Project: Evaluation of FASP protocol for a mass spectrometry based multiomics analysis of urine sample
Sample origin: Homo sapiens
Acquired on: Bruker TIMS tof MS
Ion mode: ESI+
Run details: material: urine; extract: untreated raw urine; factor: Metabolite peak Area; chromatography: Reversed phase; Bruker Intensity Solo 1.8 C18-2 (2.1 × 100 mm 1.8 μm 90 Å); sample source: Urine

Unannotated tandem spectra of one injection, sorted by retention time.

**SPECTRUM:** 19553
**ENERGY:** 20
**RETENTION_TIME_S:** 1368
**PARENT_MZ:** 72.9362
#m/z (Th);intensity (%)
72.936;37
57.933;21
55.934;100
45.836;8
42.016;8

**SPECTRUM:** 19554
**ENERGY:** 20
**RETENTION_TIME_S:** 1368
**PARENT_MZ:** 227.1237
#m/z (Th);intensity (%)
170.128;100
160.910;100
155.047;100
142.175;100

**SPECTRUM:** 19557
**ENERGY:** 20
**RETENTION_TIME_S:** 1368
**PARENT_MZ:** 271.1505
#m/z (Th);intensity (%)
254.247;80
231.053;16
206.913;53
206.032;16
194.985;98
184.962;91
178.950;69
156.161;16
149.901;44
132.897;80
80.035;16
55.934;73
43.055;100

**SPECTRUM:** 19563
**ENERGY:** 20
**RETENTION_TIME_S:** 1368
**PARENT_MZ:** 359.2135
#m/z (Th);intensity (%)
359.212;64
343.692;13
333.133;13
303.941;43
298.169;13
291.202;13
267.934;42
204.045;13
194.812;13
149.902;51
136.843;13
57.069;100
49.067;13

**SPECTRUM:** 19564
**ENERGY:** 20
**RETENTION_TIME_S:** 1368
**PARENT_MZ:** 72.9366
#m/z (Th);intensity (%)
72.936;100
64.727;20
55.933;70
49.385;20
48.189;20
47.545;20
43.323;20

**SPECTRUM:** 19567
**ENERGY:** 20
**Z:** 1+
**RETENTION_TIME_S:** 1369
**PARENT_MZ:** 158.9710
#m/z (Th);intensity (%)
90.948;15
59.049;20
56.942;100
55.933;48
51.942;5

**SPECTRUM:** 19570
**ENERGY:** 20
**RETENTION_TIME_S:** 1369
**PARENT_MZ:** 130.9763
#m/z (Th);intensity (%)
118.212;20
103.892;20
103.005;100
102.618;20
83.663;20
76.693;20
70.376;20
69.404;20
60.480;20
57.308;20
55.938;76
50.307;20
42.342;20

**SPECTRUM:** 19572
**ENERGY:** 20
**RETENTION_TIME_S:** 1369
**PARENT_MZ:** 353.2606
#m/z (Th);intensity (%)
295.726;13
277.203;13
276.892;58
230.896;37
227.123;66
183.840;13
174.853;13
147.077;49
133.084;84
117.016;76
91.918;13
85.103;100
55.933;60
45.036;94
41.039;55

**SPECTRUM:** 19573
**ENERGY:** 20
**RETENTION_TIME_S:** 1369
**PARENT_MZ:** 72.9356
#m/z (Th);intensity (%)
68.342;35
63.476;35
56.178;35
55.934;100
51.544;35
42.244;35
41.712;35

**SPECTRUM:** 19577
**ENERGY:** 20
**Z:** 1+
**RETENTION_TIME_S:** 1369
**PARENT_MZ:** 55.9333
#m/z (Th);intensity (%)
55.933;100
50.980;16
50.585;16
45.618;16
44.601;16
43.825;16
42.046;16

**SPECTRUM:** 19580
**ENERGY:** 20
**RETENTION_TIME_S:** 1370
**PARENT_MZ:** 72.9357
#m/z (Th);intensity (%)
72.936;76
63.476;7
55.933;100
54.198;6
51.015;6
43.220;6
41.096;6
41.026;44

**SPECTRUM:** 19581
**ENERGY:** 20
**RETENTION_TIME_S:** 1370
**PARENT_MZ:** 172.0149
#m/z (Th);intensity (%)
154.031;100
150.465;100
140.799;100
131.206;100
128.317;100
118.526;100
118.188;100
117.206;100
115.201;100
114.017;100
102.975;100
99.483;100
80.204;100
64.616;100
62.879;100
62.390;100
59.859;100
54.708;100
48.718;100

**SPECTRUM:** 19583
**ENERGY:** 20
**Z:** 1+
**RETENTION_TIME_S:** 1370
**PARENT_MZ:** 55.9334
#m/z (Th);intensity (%)
55.933;100
53.938;12
46.830;20
41.059;4

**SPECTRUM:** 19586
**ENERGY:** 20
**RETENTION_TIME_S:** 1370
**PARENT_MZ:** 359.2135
#m/z (Th);intensity (%)
359.214;27
333.185;16
300.955;76
269.707;16
267.970;16
256.908;100
216.252;16
209.123;16
190.988;16
153.050;16
150.910;78
134.845;16
77.105;16
61.039;67
57.070;69

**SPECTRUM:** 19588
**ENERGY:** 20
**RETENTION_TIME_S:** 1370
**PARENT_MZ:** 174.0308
#m/z (Th);intensity (%)
165.023;100
160.030;100
107.877;100
40.040;100

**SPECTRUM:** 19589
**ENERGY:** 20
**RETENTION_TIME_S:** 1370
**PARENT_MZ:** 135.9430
#m/z (Th);intensity (%)
110.204;100
109.624;100
94.726;100
75.861;100
75.543;100
72.619;100
66.807;100
66.266;100
62.007;100
55.314;100
53.718;100
52.253;100
44.529;100

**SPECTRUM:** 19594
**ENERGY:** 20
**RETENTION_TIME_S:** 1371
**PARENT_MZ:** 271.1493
#m/z (Th);intensity (%)
254.246;58
245.965;7
210.966;38
150.941;59
132.900;100
50.050;7
41.040;63

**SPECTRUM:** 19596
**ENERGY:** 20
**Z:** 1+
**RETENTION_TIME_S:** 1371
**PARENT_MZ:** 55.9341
#m/z (Th);intensity (%)
55.933;100
44.706;14

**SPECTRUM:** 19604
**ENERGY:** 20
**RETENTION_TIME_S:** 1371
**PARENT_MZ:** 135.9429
#m/z (Th);intensity (%)
128.336;100
125.414;100
117.725;100
105.597;100
104.875;100
103.719;100
85.386;100
82.372;100
61.609;100
57.952;100
55.539;100
44.012;100
43.707;100
40.527;100

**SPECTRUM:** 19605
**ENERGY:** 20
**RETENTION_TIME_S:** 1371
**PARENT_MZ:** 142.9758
#m/z (Th);intensity (%)
122.001;18
106.854;18
84.078;18
70.940;100
56.963;35
48.043;18
46.067;98

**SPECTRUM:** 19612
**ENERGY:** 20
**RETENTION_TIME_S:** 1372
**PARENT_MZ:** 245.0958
#m/z (Th);intensity (%)
220.915;54
176.986;100
106.147;16
91.054;16
83.006;16
58.064;93
43.059;88

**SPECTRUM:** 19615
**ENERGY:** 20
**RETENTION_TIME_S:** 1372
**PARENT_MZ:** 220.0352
#m/z (Th);intensity (%)
206.132;56
197.008;32
174.122;11
173.091;45
166.996;76
162.967;60
149.992;38
128.935;49
118.940;54
117.932;40
116.971;73
115.024;56
114.957;24
95.926;11
74.952;14
73.027;58
72.937;71
71.952;100
62.981;11
59.065;73
58.000;16
56.940;94
55.937;76

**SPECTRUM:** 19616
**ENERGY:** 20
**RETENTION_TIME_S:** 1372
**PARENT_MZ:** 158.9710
#m/z (Th);intensity (%)
153.112;7
146.933;7
146.039;7
139.058;7
135.055;7
131.917;7
117.066;7
98.945;7
97.026;7
75.991;7
71.958;31
70.052;7
56.941;100
54.052;7
44.998;7

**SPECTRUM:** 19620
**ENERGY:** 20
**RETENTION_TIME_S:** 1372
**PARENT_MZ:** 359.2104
#m/z (Th);intensity (%)
353.972;22
325.092;22
318.940;56
261.160;22
258.020;22
238.276;22
229.918;88
191.040;22
116.002;100
103.960;22
97.113;22
87.102;22
60.001;22

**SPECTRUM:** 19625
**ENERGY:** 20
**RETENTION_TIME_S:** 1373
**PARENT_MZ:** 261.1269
#m/z (Th);intensity (%)
261.125;100
254.084;11
247.941;11
184.852;11
172.864;11
171.017;11
154.981;56
151.127;11
139.916;11
125.164;11
117.942;54
70.064;35
54.946;52

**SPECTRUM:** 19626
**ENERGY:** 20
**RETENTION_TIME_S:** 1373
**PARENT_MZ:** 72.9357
#m/z (Th);intensity (%)
72.932;100
55.944;65
55.934;91

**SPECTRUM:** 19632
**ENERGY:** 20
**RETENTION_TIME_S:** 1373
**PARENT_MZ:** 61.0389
#m/z (Th);intensity (%)
47.949;100

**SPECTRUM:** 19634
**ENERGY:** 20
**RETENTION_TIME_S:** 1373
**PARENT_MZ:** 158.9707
#m/z (Th);intensity (%)
143.132;14
114.851;14
106.050;14
70.955;88
63.065;14
56.941;100
55.934;95

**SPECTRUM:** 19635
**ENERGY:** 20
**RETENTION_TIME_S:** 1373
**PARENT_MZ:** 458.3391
#m/z (Th);intensity (%)
454.328;18
418.967;18
404.849;18
380.055;20
378.913;61
353.877;18
344.869;90
343.878;37
327.887;18
315.205;18
297.862;18
272.904;82
249.924;18
249.847;78
223.751;18
174.988;67
72.089;98
57.068;100

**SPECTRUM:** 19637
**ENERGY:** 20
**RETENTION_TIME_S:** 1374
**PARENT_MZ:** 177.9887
#m/z (Th);intensity (%)
116.089;16
102.109;16
75.075;16
66.000;16
55.936;100
49.908;16
45.058;16

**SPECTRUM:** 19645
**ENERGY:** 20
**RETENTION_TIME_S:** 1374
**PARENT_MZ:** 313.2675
#m/z (Th);intensity (%)
313.268;81
310.894;17
303.145;17
279.111;17
271.838;17
263.058;17
250.168;17
227.945;56
208.953;69
193.971;17
126.976;58
124.967;85
106.848;17
105.139;17
76.045;17
45.034;100

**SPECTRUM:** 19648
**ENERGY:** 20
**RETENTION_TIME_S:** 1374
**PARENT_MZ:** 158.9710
#m/z (Th);intensity (%)
138.052;5
72.936;23
70.959;44
57.068;24
56.941;100
55.942;13

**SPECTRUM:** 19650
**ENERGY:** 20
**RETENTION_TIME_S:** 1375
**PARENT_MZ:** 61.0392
#m/z (Th);intensity (%)
44.553;100
40.553;100
40.463;100

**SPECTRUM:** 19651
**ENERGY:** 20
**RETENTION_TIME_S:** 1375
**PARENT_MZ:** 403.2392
#m/z (Th);intensity (%)
403.240;100
367.849;84
351.301;15
282.030;46
253.160;15
188.930;15
185.810;15
170.984;49
119.003;15
91.887;15
69.923;15

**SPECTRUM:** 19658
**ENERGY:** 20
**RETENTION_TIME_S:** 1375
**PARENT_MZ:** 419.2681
#m/z (Th);intensity (%)
419.270;100
406.058;5
394.736;5
359.267;5
311.374;41
282.120;19
243.035;5
67.932;5
61.039;8
51.939;21
43.946;5
40.999;5

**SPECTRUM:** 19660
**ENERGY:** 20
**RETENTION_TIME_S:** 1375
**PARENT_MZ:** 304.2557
#m/z (Th);intensity (%)
269.124;20
229.203;20
197.206;20
183.951;59
182.967;61
171.918;20
162.836;20
141.942;93
93.880;20
55.054;100

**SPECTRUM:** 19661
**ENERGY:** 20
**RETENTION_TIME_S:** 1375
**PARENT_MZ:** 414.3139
#m/z (Th);intensity (%)
411.371;13
389.074;13
382.676;13
374.414;13
353.830;49
353.259;46
339.346;13
300.815;13
294.896;29
288.922;49
250.302;13
231.833;13
209.116;49
208.832;13
199.917;13
195.814;13
151.858;13
133.083;51
124.062;13
121.066;53
120.924;13
63.049;13
57.069;100

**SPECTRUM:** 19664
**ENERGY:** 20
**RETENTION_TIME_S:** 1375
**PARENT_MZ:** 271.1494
#m/z (Th);intensity (%)
269.124;17
266.736;17
263.813;17
254.260;56
254.244;74
252.156;17
212.237;57
198.249;17
165.896;22
133.906;76
131.915;69
107.930;54
90.902;100

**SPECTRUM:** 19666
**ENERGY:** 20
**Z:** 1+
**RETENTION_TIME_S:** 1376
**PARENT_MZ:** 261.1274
#m/z (Th);intensity (%)
261.125;100
230.213;8
220.922;8
219.039;8
218.941;8
207.019;8
177.184;8
167.028;8
166.994;31
153.955;44
147.021;39
141.933;53
117.066;42
43.017;84

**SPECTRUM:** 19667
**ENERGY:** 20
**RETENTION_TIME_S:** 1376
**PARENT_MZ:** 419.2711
#m/z (Th);intensity (%)
419.271;100
393.950;6
388.432;6
371.021;6
355.825;6
355.241;6
340.809;12
340.248;21
296.905;6
235.152;6
230.005;6
220.852;6
193.988;6
145.043;6
139.164;6
132.904;6
124.963;6
85.104;6
80.920;6
66.964;6
